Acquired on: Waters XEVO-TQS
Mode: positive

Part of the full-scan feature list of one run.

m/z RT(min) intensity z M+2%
99.860 3.26 3.1e6 - -
84.947 3.28 3.6e6 - -
84.755 3.28 3.6e6 - -
150.040 3.28 3.5e6 - -
142.551 3.29 4.9e6 - -
123.670 3.29 4.2e6 - -
149.528 3.29 3.8e6 - -
97.556 3.29 3.8e6 - -
142.487 3.29 3.3e6 - -
199.004 3.29 3.1e6 - -
101.972 3.29 3.0e6 - -
128.022 3.31 4.1e6 - -
142.743 3.31 3.9e6 - -
143.191 3.31 3.5e6 - -
60.881 3.31 3.2e6 - -
85.011 3.31 3.0e6 - -
147.672 3.31 2.9e6 - -
149.784 3.33 5.1e6 - -
130.006 3.33 4.3e6 - -
427.950 3.33 4.2e6 - -
301.092 3.33 4.1e6 - -
124.182 3.33 4.0e6 - -
143.768 3.33 4.0e6 - -
159.257 3.33 3.7e6 - -
60.817 3.33 3.6e6 - -
282.787 3.33 3.5e6 - -
193.628 3.33 3.2e6 - -
176.474 3.33 2.7e6 - -
133.783 3.34 3.5e6 - -
60.753 3.34 3.2e6 - -
157.337 3.36 4.5e6 - -
144.024 3.36 3.7e6 - -
193.755 3.36 3.0e6 - -
227.166 3.38 4.4e6 - -
128.086 3.38 3.9e6 - -
278.754 3.38 3.8e6 - -
103.956 3.38 3.7e6 - -
283.107 3.38 3.3e6 - -
142.423 3.38 3.2e6 - -
193.948 3.39 4.4e6 - -
